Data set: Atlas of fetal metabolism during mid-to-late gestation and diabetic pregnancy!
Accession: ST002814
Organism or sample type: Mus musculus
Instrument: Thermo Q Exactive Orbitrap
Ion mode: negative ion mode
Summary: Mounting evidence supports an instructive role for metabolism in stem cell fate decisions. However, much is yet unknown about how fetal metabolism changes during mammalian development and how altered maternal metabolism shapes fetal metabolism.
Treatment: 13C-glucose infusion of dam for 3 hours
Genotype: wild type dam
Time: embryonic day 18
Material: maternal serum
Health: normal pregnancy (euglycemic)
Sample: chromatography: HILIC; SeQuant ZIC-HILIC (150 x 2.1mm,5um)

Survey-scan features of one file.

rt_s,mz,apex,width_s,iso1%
437,217.065,1.9e5,33,-
437,378.148,1.7e5,30,-
437,407.078,1.6e5,12,-
437,340.144,1.4e5,30,-
437,386.145,1.4e5,18,-
437,274.123,1.1e5,12,-
437,255.076,9.0e4,15,-
437,277.032,5.7e4,24,-
437,281.026,4.8e4,15,-
440,438.147,5.6e5,21,22
440,149.044,5.3e5,30,-
440,144.037,3.1e5,30,-
440,298.113,2.9e5,45,-
440,505.104,2.7e5,18,-
440,122.043,2.4e5,33,-
440,368.148,2.4e5,24,27
440,164.054,2.4e5,30,-
440,511.158,2.1e5,15,-
440,435.138,1.8e5,18,-
440,145.052,1.8e5,21,-
440,268.103,1.8e5,18,-
440,548.169,1.6e5,27,-
440,630.118,1.2e5,15,-
440,636.173,1.1e5,15,-
440,88.030,9.1e4,15,-
440,217.070,8.5e4,51,-
440,182.970,8.1e4,36,-
440,89.001,6.9e4,21,-
440,557.200,6.3e4,18,-
440,185.047,5.3e4,12,-
440,92.042,4.9e4,24,-
440,89.046,4.3e4,21,-
443,184.071,5.4e5,27,-
443,362.128,5.1e5,24,36
443,162.047,4.6e5,30,-
443,87.007,4.5e5,36,13
443,136.050,4.2e5,30,-
443,124.018,3.3e5,15,-
443,124.012,3.3e5,21,-
443,72.016,3.3e5,30,-
443,95.012,3.1e5,33,-
443,294.028,3.0e5,24,-
443,364.135,2.7e5,24,-
443,100.029,2.3e5,30,-
443,90.017,2.3e5,30,-
443,73.019,2.2e5,33,-
443,121.040,1.9e5,30,-
443,372.118,1.8e5,33,-
443,499.049,1.7e5,21,-
443,222.061,1.6e5,27,-
443,124.013,1.6e5,18,-
443,83.012,1.6e5,30,-
443,228.080,1.5e5,27,-
443,171.018,1.4e5,21,-
443,166.061,1.3e5,30,-
443,492.118,1.2e5,27,46
443,370.154,1.2e5,24,-
443,86.031,1.2e5,24,-
443,133.040,1.1e5,27,-
443,550.176,9.6e4,30,57
443,187.079,8.1e4,24,-
443,527.085,7.8e4,18,-
443,97.019,5.7e4,18,-
443,99.043,5.3e4,21,-
443,170.117,4.8e4,27,-
446,361.125,5.4e5,24,-
446,309.086,5.0e5,21,-
446,85.028,4.9e5,33,-
446,553.186,3.7e5,30,44
446,125.003,3.7e5,21,-
446,371.116,3.3e5,30,-
446,89.043,3.3e5,15,-
446,103.029,2.7e5,27,-
446,116.033,2.5e5,33,-
446,163.051,2.5e5,33,-
446,117.036,2.3e5,30,-
446,132.037,1.9e5,24,-
446,547.166,1.8e5,30,-
446,242.050,1.7e5,24,-
446,112.050,1.7e5,57,-
446,343.044,1.6e5,27,-
446,555.192,1.5e5,27,-
446,552.187,1.4e5,27,-
446,187.071,1.3e5,24,-
446,150.047,1.2e5,27,-
446,73.028,1.2e5,39,-
446,498.138,1.2e5,24,-
446,96.016,9.2e4,27,-
446,89.032,9.0e4,24,-
446,151.051,8.4e4,27,-
446,335.127,7.8e4,27,-
446,87.026,7.5e4,24,-
446,189.077,7.5e4,15,-
446,346.054,7.4e4,18,-
446,179.080,7.4e4,27,-
446,193.025,7.1e4,66,-
446,415.008,6.6e4,15,-
446,423.206,5.7e4,15,-
446,76.038,5.5e4,24,-
446,185.102,5.0e4,12,-
449,145.079,5.5e5,12,17
449,145.054,4.6e5,18,-
449,376.133,4.1e5,30,30
449,145.107,3.6e5,21,18
449,145.066,3.6e5,21,-
449,124.024,3.4e5,18,-
449,123.999,3.1e5,21,-
449,123.987,2.8e5,21,-
449,123.995,2.6e5,18,-
449,335.094,2.4e5,33,-
449,559.206,2.1e5,30,25
449,202.071,2.0e5,21,-
449,125.034,1.7e5,21,-
449,378.139,1.7e5,18,-
449,145.072,1.6e5,15,-
449,145.068,1.5e5,18,-
449,382.047,1.3e5,27,-
449,248.071,1.3e5,21,-
449,145.047,1.2e5,12,-
449,556.196,1.1e5,27,-
449,549.173,1.1e5,30,-
449,286.977,8.2e4,24,-
449,558.206,7.3e4,24,-
449,422.001,5.8e4,12,-
449,390.142,5.2e4,30,-
449,106.979,4.9e4,15,-
452,146.058,4.8e5,21,-
452,173.044,1.3e5,21,-
452,175.023,9.6e4,21,-
452,99.007,9.3e4,54,-
452,147.047,8.7e4,30,-
452,420.004,8.5e4,18,-
452,417.186,7.9e4,33,-
452,109.039,7.1e4,15,-
452,174.015,6.7e4,15,-
452,388.066,6.6e4,24,-
452,308.031,6.4e4,12,-
452,175.060,5.4e4,15,-
455,113.034,4.9e5,21,-
455,298.986,4.8e5,27,-
455,313.112,4.5e5,15,-
455,314.117,2.1e5,18,-
455,167.042,1.8e5,24,-
455,114.018,1.8e5,18,-
455,188.102,1.8e5,21,-
455,391.101,1.6e5,18,-
455,253.055,1.6e5,21,-
455,195.058,1.5e5,15,-
455,356.148,1.5e5,18,-
455,191.055,1.5e5,27,-
455,292.133,1.2e5,18,-
455,315.119,1.1e5,12,-
455,148.050,1.1e5,33,-
455,377.102,9.9e4,21,-
455,182.971,8.6e4,18,-
455,122.001,8.4e4,18,-
455,98.023,8.0e4,164,-
455,233.153,6.5e4,33,-
458,293.098,5.4e5,12,24
458,145.079,4.3e5,9,-
458,299.118,3.3e5,12,-
458,145.043,3.0e5,18,-
458,388.123,2.2e5,18,-
458,401.149,2.1e5,12,-
458,267.071,2.0e5,18,-
458,269.097,1.7e5,18,-
458,439.037,1.6e5,18,-
458,371.081,1.4e5,27,-
458,161.055,1.3e5,15,-
458,312.093,1.3e5,24,-
458,418.112,1.3e5,12,-
458,195.123,1.2e5,30,-
458,196.027,1.1e5,12,-
458,218.066,1.0e5,12,-
458,195.042,1.0e5,12,-
458,632.201,1.0e5,15,-
458,190.034,8.5e4,24,-
458,236.076,8.1e4,12,-
458,125.898,7.4e4,33,-
458,257.077,6.7e4,12,-
461,166.016,5.1e5,15,-
461,188.055,4.5e5,18,-
461,324.092,3.9e5,21,-
461,144.005,3.7e5,42,-
461,255.046,2.9e5,26,-
461,273.006,2.9e5,18,-
461,168.023,2.7e5,18,-
461,217.082,2.6e5,21,25
461,299.023,2.3e5,12,-
461,294.075,2.3e5,15,-
461,123.901,1.7e5,42,-
461,444.170,1.6e5,18,-
461,171.076,8.7e4,15,-
461,137.006,6.6e4,15,-
464,512.101,2.8e5,15,-
464,454.043,2.7e5,17,-
464,225.098,1.8e5,23,-
464,437.035,4.9e4,15,-
467,344.004,3.9e5,24,-
467,461.082,3.2e5,14,-
467,130.999,3.1e5,17,-
467,578.148,2.3e5,20,-
467,584.078,1.8e5,14,-
470,462.066,5.4e5,18,-
470,545.102,3.3e5,11,-
470,622.115,1.5e5,21,-
470,291.124,1.4e5,24,-
470,171.498,1.2e5,12,-
470,162.956,7.5e4,277,-
473,291.210,5.5e5,28,-
473,329.109,5.0e5,21,-
473,164.038,4.7e5,18,-
473,328.991,3.6e5,27,-
473,329.073,3.3e5,24,-
473,164.024,3.3e5,18,-
473,616.094,3.1e5,21,41
473,311.018,2.9e5,18,-
473,163.979,2.8e5,27,-
473,291.149,2.8e5,24,-
473,312.990,2.8e5,24,-
473,328.940,2.6e5,15,-
473,291.050,2.2e5,27,-
473,291.119,1.9e5,27,-
473,283.019,1.6e5,15,-
473,540.116,1.4e5,24,-
473,989.604,1.3e5,15,-
473,123.041,9.3e4,22,-
473,77.296,8.5e4,22,-
473,82.508,7.7e4,22,-
473,114.969,5.3e4,15,-
476,169.975,5.3e5,22,-
476,72.771,4.2e5,24,-
476,71.455,4.1e5,15,-
476,496.545,3.8e5,15,-
476,313.070,3.1e5,18,-
476,313.033,3.0e5,22,-
476,73.229,2.6e5,15,-
476,273.072,2.5e5,24,-
476,80.118,2.3e5,18,-
476,312.906,2.1e5,22,-
476,244.000,2.1e5,22,-
476,80.231,2.1e5,12,-
476,488.056,2.0e5,12,-
476,808.106,2.0e5,18,57
476,73.342,1.9e5,12,-
476,981.112,1.9e5,22,107
476,313.200,1.7e5,27,-
476,125.985,1.6e5,22,-
476,155.970,1.4e5,15,-
476,156.073,1.3e5,15,-
476,200.994,1.2e5,12,-
476,228.989,1.2e5,18,-
476,167.959,1.2e5,18,-
476,484.097,1.1e5,27,-
476,78.263,1.0e5,22,-
476,199.169,6.8e4,97,-
476,152.034,6.4e4,79,-
476,159.113,6.2e4,22,-
479,329.061,4.5e5,22,-
479,826.079,4.4e5,18,-
479,291.104,4.2e5,24,-
479,247.092,3.8e5,24,-
479,384.987,3.8e5,22,-
479,164.021,3.6e5,18,-
479,478.070,3.5e5,15,-
479,284.031,3.4e5,22,-
479,697.013,3.1e5,15,-
479,643.588,2.6e5,15,-
479,476.082,2.2e5,16,-
479,993.095,2.1e5,18,-
479,369.008,2.1e5,22,-
479,183.991,2.0e5,22,-
479,291.037,2.0e5,21,-
479,505.038,1.8e5,24,-
479,647.082,1.7e5,15,-
479,272.032,1.4e5,22,-
479,71.454,1.4e5,15,-
479,957.146,1.4e5,12,-
479,670.055,1.4e5,27,-
479,71.567,1.3e5,15,-
479,140.001,1.3e5,18,-
479,283.024,1.1e5,15,-
479,366.985,1.1e5,27,-
479,269.008,9.8e4,18,-
479,86.023,7.2e4,22,-
479,73.341,7.0e4,18,-
482,145.036,4.5e5,22,-
482,328.864,3.5e5,36,-
482,583.171,3.2e5,24,-
482,163.991,2.9e5,18,-
482,291.114,2.2e5,24,-
482,329.964,1.9e5,31,-
482,291.011,1.8e5,24,-
482,88.039,1.7e5,25,-
482,290.945,1.6e5,30,-
482,685.029,1.4e5,29,-
482,112.959,6.8e4,112,-
485,146.044,4.9e5,21,-
485,493.039,1.8e5,13,-
485,182.897,8.8e4,82,-
489,84.008,2.5e5,608,-
489,343.044,1.3e5,22,-
489,166.028,1.0e5,16,-
489,171.018,7.9e4,22,-
489,834.161,7.8e4,16,-
492,160.060,3.3e5,19,-
492,305.098,1.5e5,16,-
492,252.017,1.3e5,13,-
492,170.995,1.0e5,49,-
492,177.039,8.2e4,19,-
492,177.097,8.2e4,16,-
492,130.049,7.7e4,19,-
492,300.048,6.3e4,16,-
492,167.056,4.9e4,37,-
492,686.030,4.9e4,15,-
492,672.049,4.3e4,12,-
492,196.053,3.8e4,15,-
492,102.018,3.8e4,40,-
492,186.112,3.1e4,34,-
492,189.039,3.0e4,15,-
492,254.248,3.0e4,34,-
492,184.060,3.0e4,12,-
495,159.028,5.3e5,19,-
495,177.991,4.4e5,25,14
495,341.998,3.1e5,19,-
495,166.021,2.4e5,25,-
495,683.032,2.0e5,32,60
495,131.033,9.8e4,22,-
495,607.129,9.3e4,19,-
495,358.992,5.6e4,15,-
495,180.497,5.2e4,15,-
495,133.032,5.1e4,12,-
495,125.898,5.0e4,19,-
495,168.048,4.6e4,34,-
495,182.973,3.5e4,31,-
495,96.007,3.2e4,37,-
495,130.930,3.0e4,19,-
495,117.054,2.8e4,25,-
498,263.009,2.2e5,19,-
498,253.031,8.4e4,19,-
498,115.002,8.4e4,28,-
498,150.038,7.7e4,34,-
498,374.977,5.8e4,16,-
498,172.956,4.9e4,28,-
498,706.999,4.8e4,13,-
498,162.047,4.6e4,15,-
498,142.049,3.8e4,34,-
498,308.997,2.9e4,13,-
498,159.065,2.4e4,34,-
501,224.022,3.2e5,19,-
501,682.031,1.3e5,19,-
501,265.007,1.1e5,16,-
501,105.934,6.9e4,61,-
501,306.999,6.7e4,16,-
501,254.033,3.9e4,12,-
501,196.044,3.0e4,15,-
501,174.015,2.5e4,16,-
501,311.168,2.2e4,22,-
504,173.008,4.6e5,22,22
504,193.034,4.1e5,22,16
504,313.003,1.9e5,27,-
504,363.032,1.9e5,15,-
504,390.980,1.6e5,25,-
504,381.042,1.2e5,15,-
504,337.040,1.2e5,22,-
504,229.010,1.1e5,18,-
504,463.096,9.4e4,15,-
504,190.989,9.0e4,25,-
504,355.050,7.5e4,25,-
504,190.948,7.3e4,16,-
504,501.042,6.7e4,13,-
504,80.973,6.5e4,15,-
504,191.009,6.1e4,12,-
504,277.113,5.6e4,13,-
504,146.981,5.4e4,25,-
504,341.107,5.3e4,25,-
504,364.983,4.9e4,22,-
504,217.015,4.8e4,25,-
504,152.045,4.8e4,25,-
504,208.045,4.6e4,25,-
504,129.001,4.4e4,25,-
504,128.979,4.2e4,27,-
504,218.029,4.2e4,28,-
504,373.064,4.1e4,13,-
504,369.981,4.1e4,18,-
504,365.034,3.9e4,16,-
504,427.051,3.5e4,13,-
504,114.935,3.3e4,28,-
504,171.101,2.5e4,25,-
507,111.007,4.9e5,27,10
507,112.039,4.8e5,22,14
507,190.016,3.6e5,22,-
507,165.039,2.9e5,28,-
507,294.992,2.0e5,31,-
507,678.036,1.8e5,22,53
507,194.028,1.4e5,31,23
507,260.022,8.9e4,22,-
507,197.038,7.9e4,22,-
507,404.065,6.9e4,16,-
507,182.956,6.7e4,28,-
